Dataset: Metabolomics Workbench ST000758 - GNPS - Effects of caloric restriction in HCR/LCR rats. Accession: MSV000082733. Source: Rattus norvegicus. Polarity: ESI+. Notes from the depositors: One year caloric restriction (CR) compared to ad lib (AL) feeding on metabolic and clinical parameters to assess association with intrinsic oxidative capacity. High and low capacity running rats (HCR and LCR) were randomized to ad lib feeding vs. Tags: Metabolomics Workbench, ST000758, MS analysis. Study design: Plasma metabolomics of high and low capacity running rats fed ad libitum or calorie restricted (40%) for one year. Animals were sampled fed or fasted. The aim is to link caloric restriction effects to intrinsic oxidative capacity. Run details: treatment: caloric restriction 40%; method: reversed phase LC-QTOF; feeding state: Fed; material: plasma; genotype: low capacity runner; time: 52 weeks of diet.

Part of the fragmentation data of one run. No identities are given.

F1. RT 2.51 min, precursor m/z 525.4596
86.0979 [5] 104.1081 [28] 105.1111 [8] 125.0003 [7] 184.0738 [100] 185.0767 [35] 258.1104 [3] 342.3090 [8] 448.2901 [4] 507.3644 [67] 523.6918 [7]

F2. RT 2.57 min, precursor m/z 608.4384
104.1083 [4] 184.0733 [16] 367.3315 [5] 532.3779 [8] 550.3856 [100] 567.2267 [4] 591.3430 [3] 608.4344 [13]

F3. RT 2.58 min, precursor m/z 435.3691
89.0631 [6] 133.0868 [18] 184.0636 [9] 239.1514 [50] 400.3121 [5] 417.3203 [19] 435.3737 [100]

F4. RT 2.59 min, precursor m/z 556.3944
104.1059 [7] 133.0856 [2] 161.0194 [1] 256.9613 [1] 281.1255 [1] 317.3268 [3] 335.1712 [1] 335.1867 [3] 355.0550 [1] 356.0849 [2] 357.0692 [2] 367.3222 [2] 367.3370 [2] 371.2189 [3] 372.1206 [3] 373.0829 [2] 373.1074 [1] 377.0925 [2] 377.1078 [1] 433.1428 [4] 433.1626 [4] 435.1578 [1] 451.1655 [3] 453.2911 [1] 459.2323 [1] 485.2226 [1] 496.2685 [2] 497.3163 [33] 506.3695 [1] 539.1763 [1] 539.3483 [4] 556.3953 [100]

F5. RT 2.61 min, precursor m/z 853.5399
184.0665 [5] 184.0799 [9] 217.0945 [4] 217.1116 [11] 524.3840 [16] 535.3530 [6] 581.2451 [8] 637.3127 [9] 638.3122 [14] 659.2966 [12] 735.2476 [3] 735.2736 [12] 753.2943 [7] 753.3140 [7] 800.5704 [9] 853.5402 [100]

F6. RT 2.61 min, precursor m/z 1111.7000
279.0888 [2] 474.3195 [8] 474.3441 [5] 475.2312 [8] 475.2959 [3] 475.3374 [8] 487.2813 [3] 530.3472 [4] 531.2699 [3] 546.3505 [100] 546.4029 [5] 637.3073 [24] 638.2773 [2] 638.3016 [5] 638.3232 [11] 654.3298 [10] 655.3194 [2] 655.3447 [2] 659.2780 [2] 659.3015 [3] 660.2894 [6] 959.5201 [5] 967.9611 [5] 970.4941 [3] 972.4560 [6] 974.9178 [20] 1080.5786 [9] 1103.0483 [10] 1103.0880 [3] 1111.6864 [28]

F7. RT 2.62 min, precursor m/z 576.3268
119.0845 [30] 133.0643 [7] 135.0794 [2] 184.0746 [8] 235.1484 [5] 243.1055 [3] 263.1286 [17] 279.1116 [3] 307.1170 [5] 361.0930 [6] 367.3358 [5] 383.3396 [2] 397.1993 [11] 411.1788 [7] 517.2762 [2] 520.3029 [4] 531.2758 [100] 559.2610 [28] 576.3313 [83]

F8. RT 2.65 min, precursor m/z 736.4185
100.1119 [9] 184.0717 [1] 600.8154 [1] 656.2908 [2] 676.2288 [1] 706.2677 [2] 714.2905 [1] 736.4077 [100]

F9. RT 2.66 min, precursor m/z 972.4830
525.1800 [2] 581.2427 [16] 637.3048 [100] 638.3082 [4] 654.3316 [29] 972.4821 [19]

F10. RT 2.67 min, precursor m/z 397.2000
69.0359 [6] 91.0526 [3] 107.0825 [10] 119.0857 [93] 135.0789 [6] 149.0228 [14] 150.0283 [19] 199.1140 [18] 256.9647 [8] 261.1420 [8] 263.1275 [36] 266.7113 [8] 276.9388 [6] 380.2149 [42] 397.1959 [100]

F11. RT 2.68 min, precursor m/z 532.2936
91.0538 [2] 117.0720 [2] 119.0854 [100] 120.0890 [36] 133.0649 [17] 134.0681 [8] 135.0805 [4] 235.1477 [3] 236.1515 [4] 244.1057 [3] 263.1273 [9] 264.1314 [10] 307.1185 [5] 308.1236 [3] 383.3294 [24] 397.2039 [2] 398.2052 [18] 411.1714 [4] 412.1825 [12] 530.5707 [3]

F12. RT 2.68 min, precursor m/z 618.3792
88.1127 [39] 88.9705 [1] 119.0884 [6] 263.1197 [1] 348.2253 [3] 367.3330 [1] 531.2632 [13] 531.2881 [2] 559.1714 [14] 618.3788 [100]

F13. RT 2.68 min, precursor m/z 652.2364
184.0749 [27] 185.0754 [4] 186.0752 [4] 635.2889 [100] 637.3115 [5]

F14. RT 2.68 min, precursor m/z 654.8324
337.0247 [9] 393.0868 [9] 469.1177 [6] 525.1805 [26] 526.1832 [3] 581.2424 [75] 582.2479 [14] 637.3042 [100] 638.3115 [38]

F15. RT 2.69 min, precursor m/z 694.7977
59.0636 [22] 184.0704 [8] 525.1840 [10] 579.5351 [56] 581.2415 [43] 637.2640 [3] 637.3072 [100] 638.3238 [7] 656.2804 [23] 659.2952 [12] 659.4031 [4] 665.2779 [18] 676.4139 [6] 677.3953 [12] 677.4217 [4] 686.2874 [64] 692.5524 [6] 694.8068 [83]

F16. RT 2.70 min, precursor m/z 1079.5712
119.0851 [4] 133.0653 [2] 235.1532 [3] 263.1320 [4] 279.1321 [3] 307.1202 [4] 397.2034 [8] 398.2015 [4] 412.1843 [2] 443.2494 [3] 531.2735 [100] 532.2770 [85] 548.2987 [13] 549.2919 [4] 549.3117 [6] 654.3263 [2] 735.2670 [8] 925.4740 [8] 1049.0491 [2] 1079.5671 [61]

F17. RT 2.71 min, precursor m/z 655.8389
337.0242 [5] 338.0279 [2] 393.0873 [4] 394.0900 [3] 470.1206 [3] 525.1802 [6] 526.1839 [15] 581.2432 [10] 582.2471 [58] 583.2491 [6] 637.3056 [4] 638.3092 [100] 639.3137 [18]

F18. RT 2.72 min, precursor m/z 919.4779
119.0853 [2] 307.1197 [2] 397.2047 [5] 411.1786 [4] 525.1855 [3] 531.2750 [83] 532.2817 [3] 548.2990 [10] 581.2429 [23] 582.2460 [9] 637.3051 [100] 638.3083 [39] 654.3322 [24] 919.4728 [4]

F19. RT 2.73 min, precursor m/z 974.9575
525.1804 [3] 581.2434 [16] 582.2512 [6] 583.2468 [3] 637.3057 [100] 638.3083 [36] 639.3138 [29] 640.3152 [14] 641.3134 [3] 644.3143 [3] 654.3329 [19] 655.3324 [10] 656.3441 [7] 657.3407 [4] 659.2881 [61] 660.2848 [3] 662.3298 [3] 966.4578 [3] 974.9608 [64]

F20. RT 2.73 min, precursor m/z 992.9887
338.3277 [2] 354.3521 [3] 355.2682 [6] 355.3376 [3] 355.3482 [3] 356.3295 [3] 356.3511 [5] 525.1795 [4] 553.2439 [3] 581.2485 [12] 581.2791 [3] 637.3026 [100] 638.3082 [9] 638.3319 [6] 643.3244 [2] 654.3097 [4] 654.3381 [24] 655.3565 [3] 659.2752 [3] 659.2925 [5] 660.2845 [11] 661.2925 [9] 662.2965 [9] 695.3586 [78] 724.4298 [5] 803.2054 [2] 915.2429 [2] 930.5580 [2] 932.4771 [7] 932.5697 [5] 992.9882 [24]

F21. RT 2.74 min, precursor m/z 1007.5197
88.1137 [3] 336.3302 [5] 354.3381 [13] 369.2997 [10] 370.3013 [9] 370.3706 [2] 371.2398 [3] 371.2668 [2] 371.3032 [8] 525.1733 [3] 581.2460 [12] 582.2396 [2] 637.3067 [100] 638.3079 [16] 654.3329 [25] 655.3380 [8] 659.2856 [3] 660.2971 [2] 695.3672 [3] 724.4086 [67] 725.4093 [5] 736.2829 [4] 737.2799 [5] 738.4184 [3] 754.2928 [2] 872.4261 [2] 945.5142 [2] 946.5364 [3] 947.3660 [4] 947.5151 [29] 965.5372 [5] 990.6119 [2] 990.6354 [6] 1007.5275 [26]

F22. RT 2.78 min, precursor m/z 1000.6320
151.0966 [36] 347.3162 [46] 364.2879 [2] 364.3429 [100] 525.1848 [6] 581.2315 [6] 581.2479 [5] 616.1824 [3] 617.1763 [3] 637.3020 [12] 1000.6326 [54]

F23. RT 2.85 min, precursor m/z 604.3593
74.0984 [12] 88.1119 [2] 104.1087 [1] 119.0873 [11] 133.0730 [2] 235.1497 [2] 263.1242 [2] 263.1401 [1] 383.3309 [4] 397.2097 [3] 411.1775 [2] 456.2836 [1] 485.3360 [1] 531.2723 [36] 544.3986 [15] 604.3632 [100]

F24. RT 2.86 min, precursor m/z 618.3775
88.0767 [2] 88.1132 [49] 119.0829 [1] 397.2067 [1] 411.1858 [1] 531.2711 [12] 558.1829 [1] 559.1714 [6] 618.3771 [100]

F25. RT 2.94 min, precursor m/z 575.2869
143.1450 [3] 159.0788 [2] 213.1600 [3] 215.1457 [2] 223.0560 [2] 271.2073 [5] 279.1137 [6] 321.0285 [3] 335.1749 [17] 377.0899 [24] 433.1558 [100] 451.1585 [6] 575.2910 [24]

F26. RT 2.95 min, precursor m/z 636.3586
86.0963 [2] 97.0800 [1] 104.1077 [1] 119.0818 [1] 119.1087 [1] 162.9535 [1] 184.0736 [28] 367.3410 [1] 369.3522 [2] 429.1302 [2] 461.2369 [1] 473.2260 [1] 501.1635 [5] 517.2526 [3] 520.3085 [2] 522.9514 [2] 559.1483 [3] 573.9272 [2] 576.1661 [2] 576.2609 [1] 576.3206 [9] 576.3510 [2] 619.1801 [12] 619.4349 [1] 636.3557 [100]

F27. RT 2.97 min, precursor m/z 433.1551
57.0742 [2] 108.0896 [1] 119.0865 [14] 120.0885 [8] 129.0569 [1] 135.0827 [4] 136.0854 [3] 147.1162 [3] 159.0866 [4] 165.0338 [1] 184.0704 [6] 213.1707 [2] 223.0457 [5] 244.9968 [9] 256.9705 [2] 271.2033 [4] 279.1156 [12] 281.1349 [2] 282.1436 [4] 313.0121 [2] 316.2679 [1] 321.0259 [9] 331.1433 [2] 335.1763 [4] 335.1925 [3] 359.1165 [2] 373.2408 [4] 377.0875 [16] 377.1118 [2] 398.2009 [5] 398.3206 [3] 414.9535 [2] 415.2050 [2] 416.2152 [32] 416.3259 [7] 433.1534 [100]

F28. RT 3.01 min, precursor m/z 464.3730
127.0401 [6] 145.0486 [5] 267.2678 [23] 285.2785 [4] 343.0160 [2] 411.3110 [51] 429.3222 [100]

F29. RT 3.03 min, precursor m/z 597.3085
59.0631 [4] 219.1759 [3] 269.1372 [9] 372.9449 [4] 403.2101 [24] 455.1362 [13] 473.1551 [2] 537.2830 [100] 555.2914 [7] 597.3069 [84]

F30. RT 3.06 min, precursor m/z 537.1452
119.0942 [5] 135.0627 [26] 211.0258 [2] 268.2770 [11] 269.1373 [86] 282.0489 [14] 330.9338 [3] 371.1032 [6] 372.9363 [13] 403.2092 [100] 416.9313 [27] 417.1612 [14] 417.1886 [10] 477.2063 [15]

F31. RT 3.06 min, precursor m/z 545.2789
165.0317 [4] 183.0410 [17] 229.0012 [36] 361.0929 [2] 365.2430 [2] 379.1060 [15] 425.2577 [3] 435.1701 [100] 545.2789 [35]

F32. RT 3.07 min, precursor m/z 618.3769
88.0787 [2] 88.1131 [58] 119.0871 [5] 263.1307 [2] 383.3347 [2] 397.2001 [2] 411.1740 [3] 499.1424 [2] 529.5859 [2] 531.2744 [11] 557.1739 [1] 559.1517 [3] 559.1809 [5] 616.4176 [4] 618.3776 [100]

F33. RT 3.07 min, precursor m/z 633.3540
60.0823 [2] 88.1127 [3] 102.1308 [13] 103.0869 [9] 435.1778 [2] 436.1785 [5] 498.1433 [2] 498.1534 [12] 531.2695 [15] 534.2766 [5] 571.1450 [3] 571.1860 [12] 616.1779 [100] 618.1767 [3]

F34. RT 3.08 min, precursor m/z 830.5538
119.0846 [1] 125.0028 [1] 184.0737 [12] 263.1236 [1] 496.3425 [1] 531.2741 [15] 548.2983 [1] 620.3859 [1] 660.4367 [1] 686.4341 [1] 712.4624 [1] 776.5238 [1] 794.5394 [6] 795.5239 [1] 812.5435 [25] 812.6159 [1] 827.8711 [1] 830.5544 [100]

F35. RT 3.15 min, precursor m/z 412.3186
107.0693 [6] 149.0246 [2] 275.2591 [32] 351.3077 [16] 352.3119 [100] 377.1911 [7] 394.2160 [2] 395.2856 [9] 395.3082 [2] 395.3489 [2] 412.3226 [18]

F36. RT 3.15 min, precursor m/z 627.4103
203.1441 [4] 219.1729 [78] 455.2437 [2] 567.2142 [2] 609.4354 [8] 627.4189 [100]

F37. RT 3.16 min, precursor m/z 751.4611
163.1092 [11] 184.0725 [6] 219.1782 [35] 367.2771 [17] 386.1245 [9] 407.2458 [4] 407.3051 [7] 407.3483 [27] 442.1882 [41] 467.2308 [7] 492.1781 [5] 604.3087 [70] 630.4860 [33] 631.4557 [11] 631.4962 [52] 691.4890 [97] 691.5235 [28] 691.5471 [12] 709.4825 [25] 709.5165 [100] 733.4551 [12]

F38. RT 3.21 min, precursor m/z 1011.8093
309.2106 [5] 383.2460 [3] 401.2583 [2] 635.4892 [4] 653.5000 [4] 667.5178 [100] 685.5295 [5] 727.5392 [15] 951.7894 [3] 1011.8096 [95]

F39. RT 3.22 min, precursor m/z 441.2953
59.0633 [3] 67.0582 [3] 153.0013 [3] 177.1219 [7] 323.2254 [100] 341.2339 [27] 341.2492 [24] 359.2315 [10] 364.1959 [2] 367.2512 [2] 381.2638 [11] 381.2843 [6] 383.2607 [3] 399.2717 [5] 441.3008 [51]

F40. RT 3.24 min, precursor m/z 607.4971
184.0737 [2] 219.1756 [15] 323.2269 [100] 323.2562 [3] 341.2381 [36] 359.2475 [5] 373.1792 [6] 434.7585 [5] 435.2323 [3] 435.2597 [5] 464.7634 [3] 478.3250 [12] 479.3369 [12] 487.2188 [4] 551.3902 [12] 607.4985 [92]
